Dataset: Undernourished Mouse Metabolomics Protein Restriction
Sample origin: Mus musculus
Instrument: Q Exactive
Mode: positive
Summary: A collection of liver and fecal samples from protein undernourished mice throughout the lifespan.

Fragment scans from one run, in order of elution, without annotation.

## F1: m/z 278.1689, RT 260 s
55.056;10.1
57.035;9.2
59.051;9.7
67.056;4.9
69.072;16.8
79.057;8.0
81.072;11.0
85.031;5.3
91.057;6.4
95.088;7.0
97.068;100.0
101.063;19.2
109.068;9.6
109.104;9.8
115.079;87.7
123.084;10.8
125.064;33.0
143.075;14.1
157.069;4.0
165.096;5.8
169.091;8.1
173.123;4.7
201.118;5.2
215.134;17.3
243.131;6.7

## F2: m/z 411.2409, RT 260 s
107.052;29.3
108.084;14.0
120.084;5.3
138.096;53.4
162.096;4.2
168.107;15.7
180.107;100.0
274.152;43.1
305.195;6.1
411.240;4.9

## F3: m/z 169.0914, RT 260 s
79.057;11.7
81.072;55.1
99.083;4.3
109.068;100.0
111.047;23.9
123.084;37.8
127.079;7.3
169.091;7.2

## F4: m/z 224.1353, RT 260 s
58.067;17.1
60.083;8.3
71.051;10.0
77.041;2.8
79.057;23.1
91.057;15.1
93.073;66.9
95.052;3.9
99.047;4.3
105.048;4.3
113.967;5.6
119.053;8.6
121.068;22.8
126.026;12.9
141.963;2.9
165.060;33.5
206.054;3.2
224.135;100.0

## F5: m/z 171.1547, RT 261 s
55.056;41.6
69.072;17.3
71.931;5.5
72.047;89.6
79.056;3.9
83.088;55.1
89.074;90.1
89.942;15.2
93.073;25.5
107.089;16.5
107.954;7.0
111.048;4.4
111.084;80.9
125.100;53.3
125.965;4.0
130.970;13.2
148.982;21.7
153.096;14.5
171.154;100.0

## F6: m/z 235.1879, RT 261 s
58.067;4.6
86.099;100.0
141.059;4.4
191.087;9.4
217.104;10.1
235.188;16.9

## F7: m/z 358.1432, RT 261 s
64.965;6.0
69.072;10.0
81.072;16.8
86.099;12.5
95.052;6.7
97.068;10.5
105.073;7.0
109.068;14.1
119.089;6.6
126.026;55.2
131.090;7.8
135.085;7.0
137.064;100.0
145.105;8.2
189.097;12.0
210.788;7.7
215.114;17.5
215.148;7.9
222.086;10.6
233.123;44.6
234.086;8.7
250.160;10.2
269.198;14.3
276.117;8.2
287.210;18.2
305.221;10.8
358.142;32.6

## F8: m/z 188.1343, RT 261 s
55.056;12.3
69.027;4.6
69.072;17.5
79.898;4.4
83.088;30.3
93.073;18.3
107.089;12.9
111.084;100.0
124.060;4.4
125.100;66.8
153.026;4.8
153.096;48.4
153.150;4.7
171.106;13.0

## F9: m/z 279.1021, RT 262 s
57.072;4.1
72.083;5.5
97.068;5.2
115.079;3.6
120.085;9.0
121.032;4.3
149.028;57.7
173.056;5.8
180.108;3.5
201.053;23.5
204.050;2.4
219.063;32.2
279.102;100.0

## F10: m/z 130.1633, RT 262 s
57.072;7.0
74.026;18.7
74.099;12.3
78.001;2.4
84.047;2.7
84.083;3.8
87.007;12.1
88.115;48.9
89.943;2.8
107.954;4.1
130.163;100.0

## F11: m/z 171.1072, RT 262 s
55.056;41.9
69.072;21.7
72.047;100.0
83.088;57.0
89.074;80.3
89.943;6.0
93.073;24.0
107.089;22.8
111.084;90.3
125.100;56.2
148.981;6.9
153.096;13.4
171.105;4.3

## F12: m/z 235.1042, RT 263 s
55.020;15.3
67.056;11.7
86.099;100.0
95.052;27.9
107.052;12.5
123.048;15.9
129.059;13.4
141.059;53.0
235.103;21.2

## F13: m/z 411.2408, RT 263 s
107.052;14.8
108.084;5.0
120.084;5.7
138.096;25.6
168.107;6.3
180.107;100.0
274.152;16.0
305.195;10.1
411.240;5.1

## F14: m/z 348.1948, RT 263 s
67.056;11.3
69.072;7.0
71.051;30.0
81.072;15.5
93.073;17.9
95.088;15.7
97.068;6.7
99.083;7.1
105.073;6.4
107.089;31.9
109.105;27.0
113.099;5.5
119.089;10.9
121.105;15.7
125.100;19.6
126.026;22.4
133.105;11.3
135.121;13.6
137.100;30.8
145.105;8.4
149.137;6.2
163.117;9.3
177.169;9.8
187.154;9.4
205.165;38.3
223.176;100.0
330.184;7.8
348.194;86.8

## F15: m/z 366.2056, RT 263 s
67.056;10.6
69.072;7.9
71.051;37.0
81.072;14.6
93.073;14.8
95.088;12.4
97.068;10.0
99.083;8.6
107.089;36.3
109.105;14.6
119.089;14.1
121.068;10.5
121.105;13.9
123.047;24.4
125.100;12.7
126.026;21.8
133.105;10.9
135.121;15.9
137.100;25.9
145.106;9.9
149.064;12.9
149.137;7.8
177.169;9.4
187.153;7.9
205.165;32.8
223.176;100.0
330.183;7.8
348.194;89.9

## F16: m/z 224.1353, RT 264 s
58.067;15.6
60.083;8.5
71.051;6.3
79.057;24.6
91.057;17.9
93.073;70.8
95.052;4.3
113.967;5.4
119.052;8.3
121.069;23.7
126.026;8.1
141.963;3.9
159.974;3.3
165.060;39.3
224.135;100.0

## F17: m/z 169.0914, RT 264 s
67.056;6.1
69.036;4.9
79.057;15.5
81.072;64.0
83.088;4.7
95.088;7.4
109.068;100.0
111.047;25.0
111.084;10.2
123.084;42.5
127.079;6.7
141.143;5.3
169.091;9.0

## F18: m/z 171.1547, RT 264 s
55.056;41.3
69.072;24.8
71.931;4.7
72.047;100.0
83.088;45.8
89.074;80.0
89.943;14.9
93.073;23.4
107.089;20.8
107.954;4.1
111.084;82.6
125.100;52.8
130.971;9.5
148.982;28.6
153.096;14.4
171.154;93.7

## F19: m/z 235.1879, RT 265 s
55.020;25.9
67.056;18.7
86.099;100.0
95.052;46.2
107.052;21.2
123.048;28.2
129.059;17.3
141.059;83.6
159.070;4.2
235.188;18.3

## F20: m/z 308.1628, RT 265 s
55.056;10.5
67.056;11.2
69.072;13.6
79.057;13.1
81.072;46.6
85.067;12.6
91.057;9.6
93.073;9.9
95.052;6.7
95.088;19.2
97.068;8.2
105.074;8.7
107.089;15.0
108.015;6.5
109.068;16.7
119.089;6.0
121.105;11.2
123.084;9.8
123.120;25.7
126.026;100.0
137.064;6.1
147.122;29.9
155.075;15.7
165.132;21.9
183.143;12.0
237.156;10.7
290.152;11.4
308.162;48.6

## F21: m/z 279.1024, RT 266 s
57.072;3.3
91.057;2.9
97.068;3.6
124.090;2.6
149.028;61.1
173.057;4.8
197.123;2.5
201.053;33.2
215.135;2.8
216.137;3.0
219.064;46.0
261.157;4.0
279.102;100.0

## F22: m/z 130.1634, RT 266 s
57.072;11.3
74.026;12.3
74.099;10.8
84.047;2.4
84.084;5.0
85.068;2.4
86.099;2.4
87.007;12.2
88.115;53.2
89.943;3.5
113.967;2.9
130.163;100.0

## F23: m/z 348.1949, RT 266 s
67.056;14.9
69.072;10.7
71.051;25.5
79.057;10.1
81.072;18.5
93.073;18.1
95.088;19.0
97.068;10.0
99.084;9.8
107.089;38.6
109.068;10.0
109.105;28.6
113.100;10.1
119.089;10.9
121.105;16.0
125.100;20.5
126.026;21.7
133.105;9.6
135.121;14.8
137.101;25.6
169.091;10.0
177.169;11.3
187.154;9.5
205.165;41.2
223.176;100.0
285.120;24.0
330.183;10.1
348.194;91.6

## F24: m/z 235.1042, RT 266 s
55.020;11.5
67.056;7.1
86.099;100.0
95.052;22.4
107.053;11.1
123.048;13.2
129.059;8.9
141.059;35.2
235.103;15.2

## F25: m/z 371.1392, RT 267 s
106.068;9.2
148.080;21.3
166.091;100.0
273.168;4.4
291.179;15.1

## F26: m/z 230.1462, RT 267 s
67.057;7.7
76.042;5.3
81.072;40.2
99.083;100.0
109.068;4.4
109.105;34.8
155.075;7.6
156.070;4.2
212.134;11.8
230.146;22.9

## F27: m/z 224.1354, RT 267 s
53.040;3.2
58.067;15.9
60.083;8.7
79.057;22.4
91.057;17.9
93.073;65.3
95.052;4.3
105.048;4.0
113.967;4.0
119.053;8.7
121.069;24.3
141.963;3.7
155.979;2.8
165.060;37.5
224.135;100.0

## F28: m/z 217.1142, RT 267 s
55.056;37.6
60.910;4.2
83.052;51.3
89.026;7.4
89.062;18.9
95.089;7.2
97.068;4.3
101.063;27.1
111.048;96.1
113.063;9.3
127.079;6.8
129.059;15.6
139.116;5.0
155.075;88.0
173.086;100.0
199.102;14.0
217.114;95.8

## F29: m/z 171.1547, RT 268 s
55.056;35.1
69.072;13.9
72.047;100.0
83.088;42.0
89.074;84.0
89.943;12.6
93.073;17.4
107.089;14.0
107.953;8.1
111.084;52.6
125.100;33.9
130.971;11.9
148.982;26.0
153.096;9.6
171.154;94.8

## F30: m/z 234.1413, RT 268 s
55.056;7.3
83.052;12.5
89.062;6.4
101.063;6.7
111.047;42.4
129.059;5.3
155.075;32.0
173.086;30.1
199.103;5.3
217.114;100.0

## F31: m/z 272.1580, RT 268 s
81.072;5.4
109.068;9.7
111.047;100.0
121.105;12.5
123.121;7.9
139.116;10.7
149.101;4.6
167.112;48.8
173.102;5.1
191.112;7.3
209.123;13.3
219.108;5.3
237.119;11.4
255.130;47.0
272.160;4.7

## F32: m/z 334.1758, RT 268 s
97.068;5.1
105.073;8.1
107.052;62.4
109.068;4.4
133.069;61.0
145.069;31.4
159.086;4.5
161.064;13.6
179.076;9.7
187.081;21.7
205.092;16.1
239.113;5.9
263.114;11.3
281.126;100.0

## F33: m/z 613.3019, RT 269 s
70.067;12.1
72.083;8.3
81.072;7.3
86.099;7.9
95.088;9.1
105.073;9.4
107.089;9.6
119.089;9.9
123.084;7.3
126.026;51.0
145.105;9.5
157.106;13.3
159.122;14.0
183.122;11.4
198.155;11.0
199.154;9.8
208.070;13.8
209.139;18.5
213.171;7.6
227.150;13.4
227.187;9.0
284.011;6.8
319.251;22.3
337.263;30.1
462.281;100.0
480.292;49.4
498.301;32.9
516.313;16.9

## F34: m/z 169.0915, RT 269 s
69.036;7.6
79.019;4.3
79.057;15.2
81.072;48.0
95.088;7.0
99.083;6.1
109.068;100.0
111.048;25.6
123.084;34.9
127.079;8.6
131.057;4.2
141.143;5.9
151.081;5.4
152.932;4.1
169.091;10.8

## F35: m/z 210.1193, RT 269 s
67.056;4.4
95.088;10.9
96.084;7.4
109.068;4.2
110.064;7.0
122.101;4.5
124.080;100.0
164.112;18.8
165.096;6.4
167.099;5.9
192.108;11.9
210.119;40.2

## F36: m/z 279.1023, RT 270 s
57.072;2.9
97.068;2.9
149.028;62.8
173.056;3.7
201.052;26.6
219.064;41.5
279.102;100.0

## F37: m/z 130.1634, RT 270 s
57.072;9.1
71.932;2.3
74.026;18.1
74.099;12.7
78.001;2.8
84.047;5.2
84.083;7.1
85.067;2.7
86.099;2.4
87.007;15.7
88.115;51.2
89.943;3.2
107.954;2.4
113.967;3.7
130.163;100.0

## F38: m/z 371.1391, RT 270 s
106.068;8.4
148.080;26.3
166.091;100.0
291.179;12.8

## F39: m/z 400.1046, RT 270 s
67.056;23.5
79.057;14.6
83.052;8.1
91.057;23.8
93.073;7.8
105.073;74.8
107.052;7.8
107.089;8.0
111.048;6.9
113.046;36.3
119.053;43.6
126.026;98.0
133.069;100.0
135.085;11.9
151.080;10.0
159.053;21.2
161.065;39.7
167.057;7.4
179.076;26.0
192.038;8.3
227.080;46.2
258.088;9.9
275.085;42.4
286.083;20.9
334.087;11.1
352.099;15.0
354.121;12.6
382.092;19.7

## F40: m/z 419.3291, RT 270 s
57.072;36.7
71.088;100.0
85.104;46.0
127.152;8.4
149.028;77.8
204.028;6.1
296.297;5.4
300.977;5.2

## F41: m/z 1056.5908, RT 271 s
70.067;100.0
72.083;21.4
84.047;6.8
86.099;22.3
102.058;10.8
127.091;29.8
141.107;4.6
155.086;63.2
186.130;5.6
197.134;5.1
256.136;7.7
284.133;47.0
369.222;5.6
397.219;8.8
843.470;7.5

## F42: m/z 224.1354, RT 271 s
58.067;12.5
60.083;9.0
79.057;20.7
91.057;21.4
93.073;77.7
95.052;5.4
105.048;5.3
119.053;9.1
121.068;24.5
155.980;3.9
165.060;37.9
200.979;4.7
224.135;100.0

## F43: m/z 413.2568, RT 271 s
83.088;7.4
107.052;21.1
108.084;5.4
122.100;76.3
126.095;7.2
153.023;6.7
164.113;11.4
182.123;100.0
247.188;27.9
277.042;13.9
289.198;5.7
307.211;71.1
413.257;17.7

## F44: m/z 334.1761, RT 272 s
97.068;4.5
99.047;4.4
105.073;7.8
107.052;49.1
133.069;58.7
145.069;20.0
161.065;14.3
163.117;8.9
179.075;4.5
187.081;14.5
205.092;15.1
239.114;6.4
263.114;13.6
281.126;100.0

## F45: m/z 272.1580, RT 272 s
81.072;11.3
109.068;8.3
111.047;100.0
121.105;13.3
123.121;15.3
127.079;4.5
139.116;10.3
149.101;7.0
167.112;44.4
209.123;16.4
219.109;4.6
237.120;9.7
255.130;43.6

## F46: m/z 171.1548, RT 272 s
55.056;30.2
69.072;8.3
71.051;3.8
72.047;88.1
74.026;4.3
79.057;3.9
83.088;37.5
89.074;83.8
89.943;13.4
93.073;7.7
97.068;3.6
107.089;9.3
107.954;6.6
111.084;32.0
125.100;21.5
130.970;10.8
148.982;24.4
171.154;100.0

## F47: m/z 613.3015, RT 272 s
67.056;7.1
72.083;8.0
86.099;11.4
95.088;6.9
105.073;13.0
107.089;9.5
119.089;10.1
126.026;69.6
145.106;14.1
157.107;12.0
159.122;9.6
183.122;8.4
185.137;12.4
197.140;8.2
199.155;15.0
208.070;12.3
209.139;20.3
211.156;8.3
213.171;9.7
227.149;18.0
227.186;12.0
319.252;22.2
337.262;38.0
346.021;7.4
462.281;100.0
480.292;60.0
498.302;33.7
516.316;22.5

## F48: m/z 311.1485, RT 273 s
79.057;4.3
107.053;36.7
130.069;100.0
144.086;5.8
146.065;5.8
170.065;7.1
188.076;6.6
200.076;6.3
206.103;9.0
234.098;22.9
248.114;4.7
294.121;58.1

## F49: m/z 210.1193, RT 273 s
95.088;12.7
96.084;8.7
123.084;6.9
124.080;100.0
164.112;14.7
165.096;9.0
192.108;14.2
210.119;31.2

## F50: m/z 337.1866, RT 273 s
97.068;5.3
101.063;4.6
115.079;4.1
123.084;5.2
124.080;15.6
136.080;48.3
164.076;100.0
182.087;75.5

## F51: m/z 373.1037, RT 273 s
67.056;11.0
79.057;13.4
81.072;11.3
83.088;10.7
86.099;13.2
95.052;25.3
107.053;20.1
108.084;68.0
123.048;44.3
130.045;14.3
133.033;18.8
135.048;15.9
137.064;28.8
147.048;36.1
148.056;65.5
149.064;21.0
150.096;41.8
151.043;20.2
161.028;30.4
166.091;16.5
168.107;91.7
179.040;20.1
205.020;11.0
207.035;47.3
209.051;49.1
293.194;49.7
343.091;85.5
373.102;100.0
